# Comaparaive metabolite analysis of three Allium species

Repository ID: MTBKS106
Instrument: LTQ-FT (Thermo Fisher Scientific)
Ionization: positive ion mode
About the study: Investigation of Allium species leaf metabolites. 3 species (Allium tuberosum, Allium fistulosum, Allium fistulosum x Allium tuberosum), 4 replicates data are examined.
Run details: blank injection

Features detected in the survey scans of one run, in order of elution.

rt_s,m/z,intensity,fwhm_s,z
1734,269.808,1.7e4,34,-
1734,378.042,1.4e4,22,-
1734,267.236,9.7e3,29,-
1735,142.097,3.9e4,20,-
1735,284.098,1.4e4,8,-
1737,215.849,1.7e4,22,-
1737,382.029,1.6e4,22,-
1739,377.041,6.3e4,141,-
1739,142.098,3.0e4,7,-
1739,535.051,1.9e4,54,-
1739,539.625,1.8e4,12,-
1739,242.077,1.6e4,15,-
1740,481.949,1.7e4,22,-
1744,810.895,4.0e4,17,-
1744,505.099,1.8e4,73,-
1747,519.138,1.7e4,136,-
1749,283.100,1.9e4,19,-
1749,198.185,1.5e4,37,-
1749,480.942,1.3e4,22,-
1750,812.418,2.3e4,22,-
1750,610.303,1.1e4,110,-
1754,142.098,3.6e4,13,-
1754,269.812,1.9e4,63,-
1754,382.029,1.8e4,19,-
1755,236.184,5.1e4,37,-
1755,381.035,3.1e4,54,-
1755,317.090,2.9e4,22,-
1755,539.629,1.7e4,12,-
1755,537.158,9.3e3,18,-
1757,242.074,3.9e4,121,-
1757,613.164,1.9e4,37,-
1759,376.042,4.4e4,492,-
1759,223.064,4.0e4,29,-
1761,142.097,3.9e4,10,-
1761,380.036,1.9e4,19,-
1761,215.849,1.7e4,15,-
1762,284.097,1.6e4,24,-
1766,568.190,1.5e4,22,-
1767,223.064,2.8e4,7,-
1769,264.090,3.1e4,46,-
